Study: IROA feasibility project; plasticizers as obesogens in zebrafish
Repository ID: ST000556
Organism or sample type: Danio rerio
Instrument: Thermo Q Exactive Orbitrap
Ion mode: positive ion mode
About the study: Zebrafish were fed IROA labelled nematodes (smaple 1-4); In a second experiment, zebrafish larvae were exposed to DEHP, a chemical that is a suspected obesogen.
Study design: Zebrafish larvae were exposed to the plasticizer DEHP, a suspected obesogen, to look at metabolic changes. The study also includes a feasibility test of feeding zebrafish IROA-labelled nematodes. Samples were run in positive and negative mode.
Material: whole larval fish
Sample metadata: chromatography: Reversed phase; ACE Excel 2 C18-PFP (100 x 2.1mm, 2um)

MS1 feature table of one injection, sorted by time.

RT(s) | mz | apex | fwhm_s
9 | 113.034 | 6.4e4 | 29
9 | 87.044 | 5.9e4 | 17
9 | 94.005 | 2.5e5 | 16
9 | 163.965 | 5.3e4 | 24
10 | 186.956 | 1.9e5 | 28
10 | 190.003 | 6.1e4 | 23
10 | 96.002 | 8.3e4 | 16
10 | 152.947 | 5.4e4 | 29
11 | 102.055 | 7.7e4 | 31
11 | 148.039 | 6.7e4 | 29
11 | 115.075 | 6.5e4 | 22
12 | 74.060 | 3.0e5 | 24
12 | 79.520 | 6.6e4 | 9
13 | 114.971 | 7.2e4 | 30
13 | 101.059 | 6.0e4 | 20
14 | 100.039 | 1.1e5 | 33
14 | 119.081 | 1.7e5 | 25
15 | 88.039 | 1.1e5 | 22
15 | 129.963 | 4.3e4 | 25
16 | 177.980 | 5.3e4 | 24
17 | 127.967 | 6.4e4 | 25
18 | 90.976 | 1.2e5 | 22
20 | 157.973 | 8.5e4 | 25
22 | 118.050 | 4.7e4 | 30
22 | 116.053 | 2.3e5 | 41
24 | 120.077 | 8.4e4 | 25
30 | 193.988 | 6.1e4 | 33
31 | 83.022 | 2.7e5 | 25
32 | 167.977 | 6.3e4 | 26
33 | 98.984 | 2.4e5 | 30
33 | 116.966 | 5.4e4 | 20
33 | 166.029 | 6.1e4 | 2
33 | 121.072 | 4.4e4 | 26
33 | 125.002 | 3.2e5 | 2
33 | 198.001 | 1.5e5 | 2
33 | 161.049 | 1.3e5 | 2
33 | 152.997 | 1.2e5 | 2
33 | 138.034 | 1.2e5 | 2
33 | 141.978 | 7.7e4 | 28
33 | 201.992 | 5.6e4 | 2
33 | 124.019 | 4.7e4 | 2
34 | 97.008 | 2.7e5 | 2
34 | 174.984 | 1.3e5 | 2
34 | 106.008 | 8.3e4 | 2
34 | 199.029 | 7.5e4 | 2
34 | 88.981 | 6.1e4 | 2
34 | 134.003 | 5.9e4 | 2
34 | 171.035 | 5.8e4 | 2
34 | 134.986 | 2.2e5 | 3
34 | 116.976 | 7.2e4 | 3
34 | 81.014 | 2.3e5 | 1
34 | 207.985 | 1.2e5 | 4
34 | 184.969 | 1.0e5 | 2
34 | 89.545 | 9.5e4 | 1
34 | 198.209 | 4.6e4 | 3
34 | 149.023 | 8.6e4 | 6
34 | 93.024 | 5.3e4 | 1
35 | 195.025 | 2.2e5 | 3
35 | 231.970 | 1.5e5 | 2
35 | 208.954 | 8.5e4 | 2
35 | 80.034 | 8.1e4 | 3
35 | 164.040 | 5.3e4 | 3
35 | 84.011 | 2.9e5 | 1
35 | 90.020 | 1.9e5 | 4
35 | 172.008 | 1.8e5 | 3
35 | 146.508 | 1.4e5 | 2
35 | 70.979 | 1.2e5 | 1
35 | 104.030 | 1.0e5 | 1
35 | 100.529 | 8.7e4 | 4
35 | 224.955 | 6.9e4 | 2
35 | 181.988 | 5.9e4 | 3
35 | 202.970 | 5.2e4 | 2
35 | 71.530 | 5.1e4 | 2
35 | 281.907 | 4.5e4 | 2
35 | 120.981 | 3.3e5 | 2
35 | 185.023 | 3.3e5 | 3
35 | 114.987 | 3.0e5 | 2
35 | 215.993 | 3.0e5 | 2
35 | 71.029 | 2.9e5 | 3
35 | 97.991 | 2.5e5 | 3
35 | 142.035 | 2.4e5 | 2
35 | 94.546 | 2.3e5 | 2
35 | 147.024 | 2.1e5 | 2
35 | 72.009 | 2.0e5 | 2
35 | 118.035 | 1.7e5 | 3
35 | 108.536 | 1.7e5 | 3
35 | 171.959 | 1.6e5 | 3
35 | 124.500 | 1.6e5 | 2
35 | 93.024 | 1.5e5 | 2
35 | 88.953 | 1.4e5 | 2
35 | 155.030 | 1.4e5 | 2
35 | 170.040 | 1.3e5 | 2
35 | 106.539 | 1.3e5 | 3
35 | 126.998 | 1.3e5 | 3
35 | 123.014 | 1.2e5 | 2
35 | 179.990 | 1.2e5 | 2
35 | 117.991 | 1.1e5 | 2
35 | 128.520 | 1.0e5 | 1
35 | 171.006 | 1.0e5 | 2
35 | 141.006 | 9.9e4 | 2
35 | 203.033 | 8.9e4 | 3
35 | 163.045 | 8.8e4 | 2
35 | 187.056 | 8.6e4 | 3
35 | 106.963 | 7.5e4 | 2
35 | 107.960 | 7.5e4 | 2
35 | 330.930 | 7.0e4 | 1
35 | 130.492 | 7.0e4 | 2
35 | 124.978 | 6.3e4 | 2
35 | 71.011 | 6.1e4 | 3
35 | 186.019 | 5.9e4 | 2
35 | 285.938 | 5.5e4 | 1
35 | 119.014 | 5.4e4 | 1
35 | 127.504 | 5.3e4 | 2
35 | 223.989 | 3.6e5 | 2
35 | 97.534 | 3.2e5 | 3
35 | 74.531 | 2.7e5 | 2
35 | 169.960 | 2.6e5 | 3
35 | 99.003 | 2.3e5 | 3
35 | 147.989 | 2.2e5 | 2
35 | 200.973 | 2.0e5 | 2
35 | 187.986 | 1.9e5 | 4
35 | 133.983 | 1.7e5 | 2
35 | 135.000 | 1.6e5 | 2
35 | 265.014 | 1.6e5 | 1
35 | 92.043 | 1.6e5 | 2
35 | 219.984 | 1.6e5 | 2
35 | 211.002 | 1.5e5 | 3
35 | 105.963 | 1.5e5 | 2
35 | 80.016 | 1.4e5 | 2
35 | 220.981 | 1.3e5 | 1
35 | 136.509 | 1.2e5 | 1
35 | 273.954 | 1.1e5 | 2
35 | 260.010 | 1.1e5 | 2
35 | 72.028 | 1.0e5 | 1
35 | 92.040 | 9.9e4 | 2
35 | 265.929 | 9.8e4 | 1
35 | 140.961 | 9.4e4 | 4
35 | 122.476 | 9.3e4 | 2
35 | 261.005 | 9.3e4 | 1
35 | 92.024 | 8.5e4 | 2
35 | 133.976 | 8.1e4 | 2
35 | 118.484 | 7.7e4 | 2
35 | 170.029 | 7.7e4 | 1
35 | 139.497 | 7.6e4 | 3
35 | 182.962 | 7.5e4 | 1
35 | 140.526 | 7.5e4 | 1
35 | 84.034 | 7.2e4 | 2
35 | 328.896 | 6.4e4 | 2
35 | 70.511 | 6.4e4 | 1
35 | 124.989 | 6.2e4 | 1
35 | 103.526 | 5.7e4 | 1
35 | 93.513 | 5.1e4 | 2
35 | 127.003 | 3.6e5 | 2
35 | 233.966 | 3.5e5 | 2
35 | 102.535 | 3.4e5 | 3
35 | 84.011 | 3.2e5 | 1
35 | 234.961 | 3.0e5 | 2
35 | 196.927 | 2.5e5 | 2
35 | 89.545 | 2.4e5 | 2
35 | 177.957 | 2.3e5 | 3
35 | 139.527 | 2.3e5 | 2
35 | 154.497 | 2.0e5 | 2
35 | 92.541 | 2.0e5 | 2
35 | 74.032 | 1.9e5 | 2
35 | 134.992 | 1.7e5 | 2
35 | 210.950 | 1.5e5 | 2
35 | 147.516 | 1.5e5 | 2
35 | 173.030 | 1.5e5 | 2
35 | 165.051 | 1.4e5 | 2
35 | 140.002 | 1.2e5 | 2
35 | 117.997 | 1.2e5 | 1
35 | 114.497 | 1.2e5 | 1
35 | 279.910 | 1.1e5 | 1
35 | 201.928 | 1.1e5 | 2
35 | 137.007 | 1.1e5 | 2
35 | 126.983 | 1.0e5 | 2
35 | 224.989 | 9.9e4 | 2
35 | 263.933 | 8.4e4 | 2
35 | 225.986 | 7.7e4 | 1
35 | 89.465 | 7.4e4 | 1
35 | 106.037 | 7.1e4 | 1
35 | 140.982 | 6.9e4 | 3
35 | 140.486 | 6.8e4 | 2
35 | 238.953 | 6.6e4 | 2
35 | 250.938 | 6.5e4 | 1
35 | 95.031 | 6.4e4 | 2
35 | 74.034 | 5.7e4 | 1
36 | 197.926 | 3.4e5 | 2
36 | 95.044 | 3.3e5 | 3
36 | 70.514 | 2.8e5 | 2
36 | 97.029 | 2.7e5 | 4
36 | 86.026 | 1.1e5 | 3
36 | 281.943 | 1.0e5 | 1
36 | 93.015 | 9.6e4 | 2
36 | 192.939 | 8.1e4 | 2
36 | 98.471 | 8.0e4 | 2
36 | 96.526 | 7.9e4 | 4
36 | 114.478 | 7.1e4 | 1
36 | 136.931 | 6.9e4 | 3
36 | 117.484 | 6.3e4 | 3
36 | 283.939 | 5.7e4 | 1
36 | 88.521 | 2.4e5 | 3
36 | 169.976 | 2.4e5 | 3
36 | 195.926 | 1.9e5 | 2
36 | 114.003 | 1.7e5 | 2
36 | 198.928 | 1.6e5 | 3
36 | 94.521 | 1.6e5 | 3
36 | 115.494 | 1.3e5 | 2
36 | 79.516 | 1.3e5 | 3
36 | 131.481 | 1.3e5 | 2
36 | 182.902 | 1.1e5 | 2
36 | 123.483 | 1.0e5 | 2
36 | 104.523 | 7.9e4 | 3
36 | 240.953 | 7.6e4 | 2
36 | 107.476 | 6.9e4 | 2
36 | 80.988 | 6.1e4 | 2
36 | 109.479 | 5.9e4 | 2
36 | 346.907 | 5.8e4 | 2
36 | 124.041 | 5.3e4 | 2
36 | 271.916 | 5.1e4 | 3
36 | 97.032 | 4.4e4 | 2
36 | 118.984 | 3.4e5 | 3
36 | 88.525 | 2.6e5 | 3
36 | 195.968 | 1.1e5 | 25
36 | 190.002 | 1.0e5 | 3
36 | 132.489 | 8.0e4 | 2
36 | 102.518 | 7.3e4 | 2
36 | 100.533 | 5.7e4 | 4
36 | 102.532 | 5.3e4 | 3
36 | 139.018 | 4.8e4 | 1
36 | 191.982 | 4.8e4 | 2
36 | 151.994 | 1.3e5 | 2
36 | 223.928 | 4.5e4 | 2
36 | 119.001 | 1.0e5 | 4
36 | 161.969 | 7.8e4 | 2
37 | 154.941 | 6.6e4 | 4
37 | 138.986 | 6.9e4 | 26
37 | 142.962 | 6.4e4 | 2
37 | 209.144 | 4.6e4 | 1
37 | 173.626 | 4.6e4 | 2
37 | 98.984 | 1.7e5 | 2
37 | 117.576 | 6.8e4 | 2
37 | 173.997 | 1.0e5 | 2
37 | 124.015 | 4.7e4 | 2
37 | 163.108 | 4.6e4 | 2
38 | 129.102 | 3.3e5 | 2
38 | 84.081 | 2.8e5 | 3
38 | 115.086 | 2.7e5 | 2
38 | 231.065 | 2.3e5 | 2
38 | 148.110 | 2.3e5 | 2
38 | 201.993 | 2.1e5 | 2
38 | 215.087 | 7.3e4 | 1
38 | 157.973 | 5.5e4 | 3
38 | 102.571 | 4.9e4 | 2
38 | 253.047 | 1.4e5 | 1
38 | 204.956 | 1.0e5 | 2
38 | 321.035 | 7.8e4 | 1
38 | 389.022 | 5.3e4 | 1
38 | 96.042 | 4.4e4 | 4
38 | 155.079 | 2.9e5 | 2
38 | 177.061 | 2.0e5 | 2
38 | 170.957 | 1.7e5 | 2
38 | 272.945 | 6.6e4 | 1
38 | 124.037 | 6.3e4 | 4
38 | 245.048 | 6.0e4 | 1
38 | 313.036 | 5.0e4 | 1
38 | 194.945 | 4.9e4 | 1
38 | 195.979 | 4.7e4 | 2
38 | 200.958 | 4.5e4 | 2
38 | 395.037 | 1.6e5 | 1
38 | 356.909 | 1.5e5 | 2
38 | 463.026 | 1.4e5 | 1
38 | 531.014 | 1.3e5 | 1
38 | 424.895 | 9.6e4 | 2
38 | 80.948 | 8.6e4 | 3
38 | 105.042 | 6.6e4 | 2
38 | 598.998 | 6.4e4 | 1
38 | 411.011 | 6.1e4 | 1
38 | 546.988 | 5.2e4 | 1
38 | 193.131 | 5.2e4 | 3
38 | 196.961 | 4.3e4 | 2
39 | 446.885 | 3.4e5 | 1
39 | 498.902 | 2.4e5 | 1
39 | 343.024 | 2.1e5 | 1
39 | 185.068 | 2.0e5 | 2
39 | 156.948 | 1.9e5 | 2
39 | 134.966 | 1.8e5 | 2
39 | 566.887 | 1.8e5 | 1
39 | 304.896 | 1.5e5 | 2
39 | 514.876 | 1.5e5 | 2
39 | 216.922 | 1.3e5 | 2
39 | 275.037 | 1.2e5 | 1
39 | 582.861 | 1.2e5 | 1
39 | 634.872 | 1.1e5 | 1
39 | 702.862 | 1.1e5 | 1
39 | 718.833 | 8.1e4 | 1
39 | 650.848 | 7.0e4 | 1
39 | 492.884 | 6.8e4 | 1
39 | 372.883 | 6.3e4 | 2
39 | 440.871 | 6.1e4 | 2
39 | 770.851 | 6.0e4 | 1
39 | 172.922 | 5.8e4 | 2
39 | 786.828 | 5.4e4 | 1
39 | 478.997 | 5.1e4 | 1
39 | 150.940 | 4.8e4 | 2
39 | 160.968 | 4.5e4 | 2
39 | 218.920 | 4.4e4 | 2
39 | 838.836 | 4.3e4 | 1
39 | 83.022 | 3.5e5 | 3
39 | 190.911 | 3.3e5 | 1
39 | 124.923 | 1.8e5 | 2
39 | 394.873 | 1.6e5 | 1
39 | 326.886 | 1.4e5 | 1
39 | 462.861 | 1.2e5 | 1
39 | 108.949 | 1.2e5 | 2
39 | 236.907 | 9.1e4 | 2
39 | 79.990 | 6.0e4 | 2
39 | 118.972 | 5.3e4 | 2
39 | 192.910 | 4.8e4 | 1
39 | 530.847 | 4.8e4 | 1
39 | 598.839 | 4.3e4 | 1
39 | 274.873 | 1.0e5 | 1
39 | 232.896 | 5.2e4 | 2
39 | 268.027 | 1.7e5 | 1
39 | 336.013 | 1.4e5 | 1
39 | 351.988 | 7.8e4 | 1
39 | 284.001 | 5.9e4 | 1
39 | 404.000 | 5.1e4 | 1
40 | 216.014 | 3.0e5 | 1
40 | 168.077 | 2.4e5 | 3
40 | 194.032 | 2.3e5 | 2
40 | 164.921 | 1.6e5 | 1
40 | 240.029 | 7.6e4 | 2
40 | 180.895 | 6.8e4 | 1
40 | 255.978 | 6.4e4 | 1
40 | 142.938 | 2.3e5 | 1
40 | 120.003 | 2.2e5 | 1
40 | 277.077 | 1.3e5 | 1
40 | 165.987 | 9.5e4 | 1
40 | 135.977 | 6.6e4 | 1
40 | 150.014 | 3.5e5 | 1
40 | 219.082 | 2.1e5 | 1
40 | 235.057 | 1.8e5 | 1
40 | 164.008 | 1.5e5 | 2
40 | 131.081 | 1.3e5 | 3
40 | 164.929 | 1.3e5 | 3
40 | 115.579 | 6.5e4 | 2
40 | 180.903 | 6.2e4 | 2
40 | 224.057 | 5.9e4 | 1
40 | 352.908 | 5.6e4 | 2
40 | 283.018 | 2.6e5 | 2
40 | 239.069 | 2.1e5 | 2
40 | 274.931 | 2.1e5 | 1
40 | 158.922 | 1.0e5 | 2
40 | 287.032 | 7.1e4 | 2
40 | 175.471 | 6.9e4 | 2
40 | 395.190 | 5.4e4 | 2
40 | 179.090 | 4.8e4 | 1
40 | 129.015 | 4.6e4 | 1
40 | 177.025 | 4.4e4 | 2
40 | 323.074 | 4.4e4 | 1
41 | 129.576 | 3.4e5 | 2
41 | 163.063 | 2.7e5 | 2
41 | 157.073 | 2.5e5 | 3
41 | 70.065 | 1.9e5 | 1
41 | 271.059 | 1.6e5 | 2
41 | 133.544 | 1.1e5 | 2
41 | 131.064 | 1.1e5 | 2
41 | 124.584 | 8.2e4 | 3
41 | 179.514 | 8.1e4 | 2
41 | 136.482 | 7.9e4 | 2
41 | 151.052 | 7.7e4 | 2
41 | 150.535 | 6.9e4 | 2
41 | 82.052 | 6.5e4 | 2
41 | 223.074 | 6.5e4 | 2
41 | 112.087 | 6.0e4 | 2
41 | 134.561 | 4.8e4 | 1
41 | 153.555 | 4.7e4 | 2
41 | 171.025 | 2.6e5 | 1
41 | 182.533 | 1.5e5 | 2
41 | 87.055 | 1.5e5 | 1
41 | 206.081 | 1.4e5 | 1
41 | 138.582 | 1.3e5 | 2
41 | 158.092 | 1.3e5 | 2
41 | 113.053 | 1.2e5 | 2
41 | 151.087 | 1.1e5 | 2
41 | 262.139 | 8.9e4 | 2
41 | 172.952 | 8.6e4 | 1
41 | 85.059 | 8.3e4 | 2
41 | 186.101 | 7.2e4 | 2
41 | 143.051 | 6.8e4 | 2
41 | 104.075 | 6.4e4 | 2
41 | 107.047 | 6.1e4 | 2
41 | 180.029 | 5.6e4 | 2
41 | 156.995 | 5.1e4 | 2
41 | 205.454 | 5.0e4 | 1
41 | 234.939 | 4.9e4 | 2
41 | 273.048 | 4.7e4 | 2
41 | 373.208 | 4.3e4 | 1
41 | 122.081 | 3.2e5 | 2
